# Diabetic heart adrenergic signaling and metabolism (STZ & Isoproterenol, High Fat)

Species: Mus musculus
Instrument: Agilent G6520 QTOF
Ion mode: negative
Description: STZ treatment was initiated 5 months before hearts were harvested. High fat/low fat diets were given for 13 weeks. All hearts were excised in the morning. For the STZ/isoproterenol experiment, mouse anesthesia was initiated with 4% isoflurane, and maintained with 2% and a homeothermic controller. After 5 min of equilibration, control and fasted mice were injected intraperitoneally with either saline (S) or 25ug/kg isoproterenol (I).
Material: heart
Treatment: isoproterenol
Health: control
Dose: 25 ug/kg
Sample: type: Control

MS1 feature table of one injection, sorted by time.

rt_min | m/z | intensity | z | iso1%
12.27 | 248.963 | 1.3e3 | - | -
12.27 | 888.515 | 8.9e2 | - | -
12.29 | 241.049 | 1.4e3 | - | -
12.31 | 155.038 | 1.1e3 | - | -
12.31 | 156.904 | 9.2e2 | - | -
12.32 | 288.792 | 9.6e2 | - | -
12.32 | 282.239 | 9.0e2 | - | -
12.32 | 270.828 | 8.9e2 | - | -
12.34 | 764.488 | 1.9e3 | - | -
12.36 | 180.942 | 1.0e3 | - | -
12.37 | 334.802 | 1.0e3 | - | -
12.37 | 222.877 | 1.0e3 | - | -
12.37 | 286.797 | 8.8e2 | - | -
12.37 | 262.859 | 8.3e2 | - | -
12.39 | 252.055 | 2.0e3 | - | -
12.39 | 282.988 | 1.5e3 | - | -
12.39 | 310.781 | 1.2e3 | - | -
12.39 | 152.988 | 9.3e2 | - | -
12.41 | 170.998 | 1.7e3 | - | -
12.41 | 378.089 | 1.1e3 | - | -
12.41 | 267.015 | 9.9e2 | - | -
12.41 | 280.832 | 9.3e2 | - | -
12.42 | 320.950 | 7.8e2 | - | -
12.44 | 176.975 | 7.7e2 | - | -
12.46 | 212.864 | 1.1e3 | - | -
12.46 | 1159.957 | 7.7e2 | - | -
12.49 | 350.773 | 1.2e3 | - | -
12.49 | 336.798 | 8.6e2 | - | -
12.52 | 112.890 | 1.1e3 | - | -
12.52 | 249.022 | 9.5e2 | - | -
12.52 | 203.047 | 8.2e2 | - | -
12.52 | 215.021 | 8.1e2 | - | -
12.54 | 308.029 | 1.7e3 | - | -
12.54 | 203.964 | 1.3e3 | - | -
12.54 | 361.976 | 1.3e3 | - | -
12.54 | 187.991 | 1.2e3 | - | -
12.54 | 344.005 | 1.2e3 | - | -
12.54 | 366.746 | 7.7e2 | - | -
12.56 | 359.978 | 2.9e3 | - | -
12.56 | 233.974 | 1.5e3 | - | -
12.56 | 308.033 | 1.4e3 | - | -
12.56 | 286.797 | 1.0e3 | - | -
12.57 | 324.004 | 2.3e3 | - | -
12.57 | 228.838 | 1.3e3 | - | -
12.57 | 384.021 | 1.1e3 | - | -
12.57 | 146.093 | 9.9e2 | - | -
12.57 | 503.250 | 9.1e2 | - | -
12.61 | 959.444 | 9.5e2 | - | -
12.62 | 181.019 | 3.5e3 | - | -
12.62 | 307.054 | 1.9e3 | - | -
12.62 | 201.054 | 8.5e2 | - | -
12.62 | 134.929 | 7.9e2 | - | -
12.64 | 195.041 | 3.7e3 | - | -
12.64 | 219.020 | 1.3e3 | - | -
12.64 | 864.542 | 1.1e3 | - | -
12.64 | 249.019 | 1.0e3 | - | -
12.64 | 374.758 | 8.5e2 | - | -
12.66 | 276.842 | 2.5e3 | - | -
12.66 | 165.032 | 1.6e3 | - | -
12.66 | 212.865 | 1.4e3 | - | -
12.66 | 489.258 | 9.5e2 | - | -
12.67 | 342.811 | 1.4e3 | - | -
12.67 | 260.869 | 1.2e3 | - | -
12.67 | 282.241 | 9.2e2 | - | -
12.67 | 288.794 | 7.9e2 | - | -
12.69 | 228.837 | 1.6e3 | - | -
12.69 | 350.771 | 1.3e3 | - | -
12.69 | 230.899 | 8.7e2 | - | -
12.69 | 326.826 | 8.4e2 | - | -
12.69 | 318.850 | 7.7e2 | - | -
12.70 | 334.807 | 1.1e3 | - | -
12.70 | 173.094 | 1.0e3 | - | -
12.70 | 336.797 | 1.0e3 | - | -
12.70 | 94.975 | 1.0e3 | - | -
12.72 | 278.835 | 2.3e3 | - | -
12.72 | 156.904 | 1.5e3 | - | -
12.72 | 214.862 | 1.2e3 | - | -
12.74 | 270.834 | 1.3e3 | - | -
12.75 | 416.744 | 1.0e3 | - | -
12.75 | 306.763 | 8.4e2 | - | -
12.77 | 156.982 | 3.3e3 | - | -
12.77 | 131.072 | 8.3e2 | - | -
12.77 | 111.011 | 7.7e2 | - | -
12.79 | 871.534 | 9.4e2 | - | -
12.80 | 442.119 | 1.3e3 | - | -
12.80 | 873.459 | 1.0e3 | - | -
12.80 | 434.719 | 9.3e2 | - | -
12.82 | 110.893 | 3.5e3 | - | -
12.82 | 132.932 | 3.0e3 | - | -
12.82 | 114.919 | 1.8e3 | - | -
12.82 | 414.748 | 8.7e2 | - | -
12.84 | 114.973 | 1.6e3 | - | -
12.84 | 366.745 | 1.2e3 | - | -
12.84 | 888.510 | 8.5e2 | - | -
12.85 | 370.738 | 1.1e3 | - | -
12.85 | 248.965 | 9.8e2 | - | -
12.85 | 210.905 | 7.8e2 | - | -
12.87 | 294.809 | 3.8e3 | - | -
12.87 | 296.806 | 1.7e3 | - | -
12.89 | 358.786 | 2.2e3 | - | -
12.89 | 308.085 | 1.2e3 | - | -
12.89 | 288.792 | 1.1e3 | - | -
12.89 | 506.649 | 7.8e2 | - | -
12.90 | 230.835 | 1.6e3 | - | -
12.90 | 134.930 | 8.3e2 | - | -
12.92 | 172.993 | 1.2e3 | - | -
12.92 | 180.943 | 1.1e3 | - | -
12.92 | 304.765 | 1.1e3 | - | -
12.92 | 490.678 | 9.0e2 | - | -
12.92 | 230.902 | 8.8e2 | - | -
12.94 | 443.115 | 1.9e3 | - | -
12.94 | 256.225 | 1.1e3 | - | -
12.94 | 302.767 | 9.5e2 | - | -
12.95 | 116.959 | 2.0e3 | - | -
12.97 | 222.875 | 1.9e3 | - | -
12.97 | 374.761 | 1.5e3 | - | -
12.97 | 384.713 | 9.7e2 | - | -
12.97 | 336.799 | 8.1e2 | - | -
12.99 | 188.895 | 2.2e3 | - | -
13.00 | 370.739 | 1.2e3 | - | -
13.02 | 290.076 | 1.7e3 | - | -
13.02 | 529.265 | 8.1e2 | - | -
13.02 | 386.713 | 7.8e2 | - | -
13.04 | 276.841 | 2.6e3 | - | -
13.04 | 196.913 | 1.2e3 | - | -
13.05 | 195.041 | 3.4e3 | - | -
13.05 | 872.459 | 1.8e3 | - | -
13.05 | 334.809 | 1.1e3 | - | -
13.05 | 248.963 | 1.1e3 | - | -
13.07 | 441.116 | 3.5e3 | - | -
13.07 | 60.990 | 1.8e3 | - | -
13.07 | 432.720 | 1.2e3 | - | -
13.07 | 145.052 | 1.1e3 | - | -
13.07 | 286.795 | 9.3e2 | - | -
13.07 | 515.259 | 7.8e2 | - | -
13.09 | 517.259 | 8.9e2 | - | -
13.10 | 292.815 | 2.7e3 | - | -
13.10 | 414.751 | 9.8e2 | - | -
13.12 | 310.782 | 2.7e3 | - | -
13.12 | 156.905 | 1.9e3 | - | -
13.12 | 360.783 | 8.5e2 | - | -
13.14 | 238.850 | 2.8e3 | - | -
13.14 | 368.741 | 1.8e3 | - | -
13.14 | 270.837 | 1.4e3 | - | -
13.14 | 828.964 | 1.0e3 | - | -
13.14 | 249.020 | 8.8e2 | - | -
13.14 | 407.263 | 7.7e2 | - | -
13.17 | 280.833 | 8.4e2 | - | -
13.20 | 352.769 | 1.5e3 | - | -
13.20 | 529.266 | 8.2e2 | - | -
13.22 | 350.773 | 1.5e3 | - | -
13.22 | 489.257 | 9.0e2 | - | -
13.22 | 450.695 | 7.7e2 | - | -
13.24 | 72.965 | 1.7e3 | - | -
13.25 | 116.958 | 2.0e3 | - | -
13.25 | 312.781 | 1.7e3 | - | -
13.25 | 260.103 | 1.2e3 | - | -
13.25 | 136.928 | 8.6e2 | - | -
13.25 | 336.799 | 7.9e2 | - | -
13.25 | 140.931 | 7.7e2 | - | -
13.27 | 873.459 | 9.6e2 | - | -
13.29 | 836.500 | 1.6e3 | 1 | 35
13.29 | 959.944 | 1.3e3 | - | -
13.29 | 117.013 | 1.3e3 | - | -
13.29 | 432.718 | 1.2e3 | - | -
13.29 | 503.260 | 8.8e2 | 1 | 48
13.32 | 487.263 | 1.2e3 | - | -
13.32 | 116.030 | 1.2e3 | - | -
13.32 | 864.539 | 9.6e2 | 1 | 60
13.32 | 230.904 | 9.2e2 | - | -
13.32 | 742.510 | 8.2e2 | - | -
13.34 | 470.238 | 9.6e2 | - | -
13.35 | 362.035 | 8.5e2 | - | -
13.37 | 304.764 | 9.3e2 | - | -
13.37 | 270.832 | 9.1e2 | - | -
13.37 | 434.712 | 8.8e2 | - | -
13.38 | 280.225 | 1.0e3 | - | -
13.38 | 145.053 | 8.1e2 | - | -
13.40 | 210.905 | 7.9e2 | - | -
13.42 | 286.798 | 8.4e2 | - | -
13.43 | 374.759 | 1.4e3 | - | -
13.45 | 145.090 | 1.6e3 | - | -
13.48 | 489.252 | 8.1e2 | - | -
13.48 | 302.768 | 7.8e2 | - | -
13.50 | 433.277 | 1.0e3 | - | -
13.52 | 282.240 | 9.4e2 | - | -
13.52 | 270.840 | 9.1e2 | - | -
13.53 | 230.904 | 9.1e2 | - | -
13.53 | 192.947 | 8.1e2 | - | -
13.62 | 214.862 | 1.1e3 | - | -
13.65 | 238.850 | 2.4e3 | - | -
13.65 | 180.945 | 9.9e2 | - | -
13.72 | 836.501 | 1.4e3 | - | -
13.72 | 312.778 | 1.1e3 | - | -
13.72 | 489.259 | 9.7e2 | - | -
13.75 | 248.960 | 1.1e3 | - | -
13.75 | 212.864 | 1.1e3 | - | -
13.75 | 433.277 | 1.0e3 | - | -
13.77 | 310.784 | 1.7e3 | - | -
13.77 | 333.047 | 1.6e3 | - | -
13.77 | 278.835 | 1.5e3 | - | -
13.77 | 325.013 | 9.7e2 | - | -
13.77 | 230.901 | 8.4e2 | - | -
13.80 | 156.904 | 1.6e3 | - | -
13.80 | 248.964 | 1.1e3 | - | -
13.80 | 280.829 | 8.3e2 | - | -
13.83 | 374.762 | 8.9e2 | - | -
13.83 | 390.116 | 7.8e2 | - | -
13.85 | 461.253 | 8.0e2 | - | -
13.85 | 529.270 | 7.7e2 | - | -
13.87 | 470.238 | 9.1e2 | - | -
13.88 | 260.868 | 8.2e2 | - | -
13.92 | 291.912 | 2.7e3 | - | -
13.92 | 862.512 | 1.1e3 | - | -
13.92 | 283.898 | 9.5e2 | - | -
13.92 | 301.868 | 9.1e2 | - | -
13.93 | 227.936 | 3.5e3 | - | -
13.93 | 307.887 | 2.8e3 | - | -
13.93 | 267.949 | 2.2e3 | - | -
13.93 | 245.906 | 1.9e3 | - | -
13.93 | 229.930 | 1.1e3 | - | -
13.93 | 275.941 | 8.0e2 | - | -
13.95 | 346.974 | 2.1e3 | - | -
13.95 | 436.880 | 1.3e3 | - | -
13.95 | 364.946 | 1.1e3 | - | -
13.95 | 965.594 | 8.7e2 | 1 | 70
13.95 | 347.877 | 8.1e2 | - | -
13.97 | 324.993 | 3.8e3 | - | -
13.97 | 88.035 | 3.8e3 | - | -
13.97 | 209.968 | 2.4e3 | - | -
13.97 | 134.888 | 2.0e3 | - | -
13.97 | 205.954 | 1.5e3 | - | -
13.97 | 229.932 | 1.4e3 | - | -
13.97 | 533.939 | 9.6e2 | - | -
13.98 | 71.010 | 3.8e3 | - | -
13.98 | 189.980 | 1.9e3 | - | -
13.98 | 495.981 | 9.2e2 | - | -
13.98 | 191.976 | 8.7e2 | - | -
13.98 | 569.928 | 8.2e2 | - | -
14.00 | 509.995 | 1.6e3 | - | -
14.00 | 525.969 | 1.6e3 | - | -
14.01 | 360.986 | 2.4e3 | - | -
14.01 | 323.033 | 1.2e3 | - | -
14.03 | 539.988 | 2.0e3 | - | -
14.03 | 545.993 | 1.1e3 | - | -
14.05 | 524.011 | 1.6e3 | - | -
14.05 | 561.969 | 1.5e3 | - | -
14.05 | 583.950 | 9.0e2 | - | -
14.05 | 317.934 | 7.8e2 | - | -
14.06 | 979.607 | 1.2e3 | - | -
14.06 | 615.913 | 8.5e2 | - | -
14.08 | 337.049 | 2.5e3 | - | -
14.08 | 243.944 | 1.8e3 | - | -
14.08 | 553.999 | 1.5e3 | - | -
14.08 | 466.905 | 1.1e3 | - | -
14.08 | 538.023 | 9.9e2 | - | -
14.08 | 359.031 | 9.1e2 | - | -
14.08 | 991.922 | 7.7e2 | - | -
14.10 | 219.968 | 3.6e3 | - | -
14.10 | 223.984 | 3.5e3 | - | -
14.10 | 575.981 | 2.9e3 | - | -
14.10 | 591.953 | 2.3e3 | - | -
14.10 | 613.935 | 2.1e3 | 1 | 21
14.10 | 265.993 | 1.8e3 | - | -
14.10 | 560.007 | 1.8e3 | - | -
14.10 | 597.962 | 1.4e3 | - | -
14.10 | 480.882 | 1.3e3 | - | -
14.10 | 629.910 | 1.0e3 | - | -
14.11 | 221.966 | 2.1e3 | - | -
14.11 | 464.908 | 1.8e3 | - | -
14.11 | 244.004 | 8.1e2 | - | -
14.13 | 259.920 | 2.5e3 | - | -
14.13 | 321.901 | 2.5e3 | - | -
14.13 | 281.966 | 2.3e3 | - | -
14.13 | 282.239 | 8.3e2 | - | -
14.15 | 225.976 | 1.3e3 | - | -
14.15 | 379.861 | 1.0e3 | - | -
14.15 | 448.936 | 9.8e2 | - | -
14.15 | 862.524 | 8.5e2 | - | -
14.16 | 305.927 | 3.0e3 | - | -
14.16 | 243.946 | 1.6e3 | - | -
14.16 | 315.883 | 9.2e2 | - | -
14.16 | 361.892 | 8.2e2 | - | -
14.18 | 313.888 | 9.9e2 | - | -
14.18 | 377.864 | 7.8e2 | - | -
14.20 | 836.501 | 8.3e2 | - | -
14.21 | 116.953 | 1.4e3 | - | -
14.23 | 156.905 | 1.3e3 | - | -
14.25 | 407.261 | 1.1e3 | 1 | 32
14.25 | 443.115 | 1.1e3 | - | -
14.25 | 342.810 | 9.1e2 | - | -
14.26 | 256.225 | 1.1e3 | - | -
14.26 | 358.787 | 1.0e3 | - | -
14.26 | 872.457 | 8.8e2 | - | -
14.26 | 764.488 | 8.7e2 | - | -
14.28 | 108.896 | 1.7e3 | - | -
14.28 | 238.852 | 1.7e3 | - | -
14.28 | 212.868 | 9.0e2 | - | -
14.30 | 441.118 | 2.0e3 | 1 | 42
14.30 | 276.842 | 1.7e3 | - | -
14.30 | 292.815 | 1.4e3 | - | -
14.30 | 278.838 | 1.3e3 | - | -
14.30 | 419.049 | 1.0e3 | - | -
14.30 | 222.878 | 9.8e2 | - | -
14.30 | 260.870 | 8.5e2 | - | -
14.30 | 196.910 | 8.4e2 | - | -
14.31 | 154.936 | 2.9e3 | - | -
14.31 | 160.054 | 1.4e3 | - | -
14.31 | 120.031 | 1.0e3 | - | -
14.31 | 310.781 | 9.6e2 | - | -
14.33 | 110.893 | 1.6e3 | - | -
14.35 | 294.810 | 1.7e3 | - | -
14.35 | 122.961 | 1.3e3 | - | -
14.35 | 274.042 | 9.4e2 | - | -
14.35 | 140.932 | 7.9e2 | - | -
14.35 | 249.015 | 7.9e2 | - | -
14.36 | 222.875 | 9.2e2 | - | -
14.38 | 959.944 | 1.3e3 | - | -
14.38 | 458.203 | 7.8e2 | - | -
14.40 | 490.257 | 7.7e2 | - | -
14.41 | 525.042 | 2.5e3 | - | -
14.41 | 613.964 | 1.7e3 | - | -
14.41 | 759.973 | 1.4e3 | - | -
14.41 | 517.260 | 1.1e3 | 1 | 51
14.41 | 388.115 | 9.6e2 | - | -
14.41 | 114.974 | 8.8e2 | - | -
14.41 | 531.264 | 8.8e2 | - | -
14.41 | 446.208 | 8.4e2 | - | -
14.41 | 561.014 | 8.4e2 | - | -
14.41 | 486.234 | 7.9e2 | - | -
14.43 | 756.000 | 3.3e3 | 1 | 29
14.43 | 487.265 | 2.7e3 | - | -
14.43 | 407.996 | 1.9e3 | - | -
14.43 | 523.059 | 1.7e3 | - | -
14.43 | 684.060 | 1.4e3 | 1 | 29
14.43 | 599.973 | 1.2e3 | 1 | 39
14.43 | 797.943 | 1.2e3 | - | -
14.43 | 515.266 | 1.1e3 | - | -
14.43 | 488.258 | 1.1e3 | - | -
14.43 | 249.019 | 1.0e3 | - | -
14.43 | 813.932 | 8.9e2 | - | -
14.43 | 663.327 | 7.9e2 | - | -
14.43 | 815.941 | 7.7e2 | - | -
14.45 | 635.947 | 3.2e3 | 1 | 24
14.45 | 740.009 | 1.9e3 | 1 | 32
14.45 | 461.256 | 1.8e3 | - | -
14.45 | 793.955 | 1.8e3 | 1 | 38
14.45 | 501.246 | 1.5e3 | - | -
14.45 | 328.032 | 1.3e3 | - | -
14.45 | 529.269 | 1.3e3 | - | -
14.45 | 777.982 | 1.2e3 | 1 | 30
14.45 | 463.252 | 1.0e3 | - | -
14.45 | 134.039 | 9.6e2 | - | -
14.45 | 516.260 | 8.0e2 | - | -
14.45 | 693.949 | 7.8e2 | - | -
14.46 | 489.256 | 2.0e3 | - | -
14.46 | 615.953 | 1.8e3 | 1 | 23
14.46 | 503.256 | 1.7e3 | 1 | 40
14.46 | 426.007 | 1.4e3 | - | -
14.46 | 346.044 | 1.1e3 | - | -
14.46 | 576.012 | 9.9e2 | - | -
14.46 | 272.946 | 9.1e2 | - | -
14.46 | 619.973 | 8.4e2 | - | -
14.46 | 689.889 | 8.3e2 | - | -
14.46 | 811.929 | 8.0e2 | 1 | 42
14.46 | 444.223 | 7.8e2 | - | -
14.48 | 463.959 | 1.4e3 | - | -
14.48 | 543.043 | 1.1e3 | - | -
14.48 | 757.998 | 9.8e2 | - | -
14.50 | 637.944 | 1.8e3 | - | -
14.50 | 473.257 | 9.1e2 | - | -
14.50 | 437.059 | 8.6e2 | - | -
14.50 | 836.507 | 8.3e2 | - | -
14.51 | 247.031 | 1.4e3 | - | -
14.51 | 513.275 | 9.4e2 | - | -
14.53 | 325.013 | 9.3e2 | - | -
14.53 | 472.230 | 8.6e2 | - | -
14.56 | 274.039 | 1.0e3 | - | -
14.61 | 405.145 | 9.3e2 | - | -
14.63 | 156.907 | 1.3e3 | - | -
14.63 | 443.116 | 1.0e3 | - | -
14.64 | 198.945 | 8.4e2 | - | -
14.64 | 472.238 | 7.9e2 | - | -
14.66 | 204.903 | 2.6e3 | - | -
14.66 | 282.240 | 8.5e2 | - | -
14.71 | 154.908 | 3.7e3 | - | -
14.74 | 210.991 | 1.9e3 | - | -
14.74 | 260.870 | 8.8e2 | - | -
14.79 | 248.963 | 9.3e2 | - | -
14.79 | 180.944 | 7.8e2 | - | -
14.83 | 238.855 | 1.0e3 | - | -
14.84 | 222.877 | 1.0e3 | - | -
14.86 | 247.031 | 1.2e3 | - | -
14.86 | 258.909 | 1.1e3 | - | -
14.89 | 441.117 | 2.0e3 | - | -
14.98 | 154.926 | 3.0e3 | - | -
14.98 | 245.076 | 2.5e3 | - | -
14.98 | 399.017 | 1.1e3 | - | -
15.04 | 260.870 | 8.7e2 | - | -
15.04 | 442.120 | 8.5e2 | - | -
